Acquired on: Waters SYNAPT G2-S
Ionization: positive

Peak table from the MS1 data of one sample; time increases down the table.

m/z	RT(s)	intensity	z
244.104	112	1.0e3	-
211.108	112	9.9e2	-
266.138	112	9.9e2	-
212.091	112	9.8e2	-
180.138	112	9.4e2	-
128.071	112	9.1e2	-
252.121	112	9.1e2	-
216.101	112	8.9e2	-
246.133	112	8.5e2	-
148.112	112	8.5e2	-
208.107	112	8.5e2	-
120.044	112	7.8e2	-
244.154	112	7.7e2	-
127.072	112	7.6e2	-
135.080	112	7.2e2	-
205.097	112	7.0e2	-
181.122	112	6.9e2	-
161.107	112	6.4e2	-
222.113	112	6.2e2	-
238.093	112	6.0e2	-
112.076	112	6.0e2	-
310.146	112	5.9e2	-
297.057	112	5.3e2	-
158.096	112	5.0e2	-
226.180	112	5.0e2	-
356.242	112	5.0e2	-
309.144	112	4.9e2	-
264.121	112	4.8e2	-
126.077	112	4.8e2	-
132.081	112	4.7e2	-
310.177	112	4.5e2	-
230.102	112	4.5e2	-
188.091	112	4.4e2	-
217.122	112	4.3e2	-
126.055	112	4.3e2	-
163.122	112	4.3e2	-
192.102	113	1.7e3	-
273.075	113	1.6e3	1
219.113	113	1.5e3	-
181.086	113	1.3e3	-
301.139	113	1.2e3	-
301.212	113	1.2e3	-
152.057	113	1.2e3	-
253.155	113	1.0e3	-
122.024	113	9.6e2	-
449.105	113	9.0e2	-
194.118	113	8.0e2	-
100.075	113	7.5e2	-
283.111	113	7.3e2	-
330.227	113	6.9e2	-
123.092	113	6.6e2	-
215.103	113	6.6e2	-
178.085	113	6.3e2	-
221.128	113	6.2e2	-
259.078	113	6.1e2	-
163.042	113	6.0e2	-
165.066	113	5.8e2	-
114.091	113	5.8e2	-
174.091	113	5.5e2	-
231.112	113	5.5e2	-
272.095	113	5.4e2	-
197.092	113	5.3e2	-
149.133	113	5.3e2	-
269.112	113	5.2e2	-
302.196	113	5.1e2	-
412.142	113	5.0e2	-
248.128	113	4.9e2	-
220.097	113	4.8e2	-
110.035	113	4.4e2	-
253.119	113	4.4e2	-
209.153	113	4.2e2	-
198.043	115	1.3e3	-
121.101	115	8.0e2	-
350.123	115	7.8e2	-
206.081	115	7.6e2	-
121.039	115	7.3e2	-
223.144	115	6.0e2	-
168.032	115	5.5e2	-
298.147	115	5.5e2	-
220.134	115	5.0e2	-
146.096	115	4.8e2	-
225.123	115	4.5e2	-
210.110	115	4.1e2	-
206.045	116	8.7e2	-
138.091	116	8.4e2	-
164.071	116	4.9e2	-
150.091	117	1.4e3	-
128.082	117	6.9e2	-
231.142	117	6.1e2	-
229.098	117	5.6e2	-
196.997	117	4.3e2	-
125.107	118	1.7e3	-
191.118	118	1.0e3	-
143.118	118	9.2e2	-
133.076	118	5.6e2	-
173.117	118	5.2e2	-
265.155	118	5.0e2	-
223.107	118	5.0e2	-
240.159	119	9.7e2	-
257.030	119	8.6e2	-
202.107	119	7.7e2	-
259.096	119	7.3e2	-
684.200	119	7.0e2	-
206.117	119	6.7e2	-
155.106	119	5.1e2	-
364.023	119	4.5e2	-
174.055	119	4.3e2	-
190.134	119	4.1e2	-
187.181	120	1.0e3	-
209.093	120	7.9e2	-
200.092	120	7.6e2	-
685.202	120	7.0e2	-
178.025	120	7.0e2	-
267.136	120	5.6e2	-
147.118	120	4.8e2	-
185.129	120	4.5e2	-
228.122	120	4.2e2	-
169.098	120	4.1e2	-
257.095	121	2.3e3	-
227.102	121	2.2e3	-
118.123	121	2.0e3	-
110.096	121	9.8e2	-
218.139	121	9.4e2	-
151.086	121	8.7e2	-
258.098	121	8.4e2	-
791.223	121	8.2e2	2
283.128	121	7.7e2	-
100.112	121	5.7e2	-
368.169	121	5.6e2	-
241.052	121	5.6e2	-
221.153	121	5.1e2	-
280.138	121	4.7e2	-
257.047	121	4.3e2	-
180.102	122	1.8e3	-
227.139	122	1.3e3	-
720.715	122	8.4e2	-
170.117	122	6.5e2	-
232.153	122	5.4e2	-
181.098	122	5.0e2	-
254.102	122	4.5e2	-
159.115	122	4.3e2	-
475.138	123	2.0e3	-
633.180	123	1.8e3	-
152.070	123	1.4e3	-
212.128	123	1.4e3	-
149.060	123	9.6e2	-
344.242	123	9.4e2	-
160.042	123	8.5e2	-
115.075	123	7.9e2	-
134.060	123	7.5e2	-
204.069	123	7.4e2	-
186.057	123	6.2e2	-
261.124	123	5.1e2	-
151.097	123	4.6e2	-
142.123	123	4.4e2	-
172.097	124	1.2e3	-
238.144	124	9.9e2	-
156.065	124	9.7e2	-
136.076	124	7.2e2	-
191.081	124	6.8e2	-
246.169	124	6.4e2	-
269.149	124	5.2e2	-
253.157	124	5.0e2	-
244.154	124	4.7e2	-
184.043	124	4.5e2	-
173.102	124	4.5e2	-
164.056	124	4.5e2	-
129.102	125	2.0e3	-
799.736	125	1.1e3	-
712.204	125	8.4e2	-
167.077	125	6.7e2	-
209.103	125	6.6e2	-
212.130	125	5.9e2	-
190.143	125	5.7e2	-
282.133	125	4.9e2	-
110.060	125	4.6e2	-
154.086	126	1.1e3	-
641.695	126	8.2e2	-
234.149	126	7.1e2	-
167.072	126	6.7e2	-
193.123	126	4.9e2	-
235.107	126	4.5e2	-
759.218	126	4.2e2	-
339.064	126	4.1e2	-
237.123	127	1.9e3	-
314.091	127	9.8e2	-
720.720	127	7.4e2	1
355.042	127	6.9e2	-
416.263	127	5.2e2	-
175.123	128	2.0e3	1
137.071	128	1.8e3	-
186.113	128	1.0e3	-
186.076	128	9.5e2	-
255.133	128	9.2e2	-
147.092	128	7.8e2	-
800.236	128	7.2e2	-
101.060	128	5.3e2	-
651.209	128	5.1e2	-
298.114	129	7.6e2	-
140.107	129	6.1e2	-
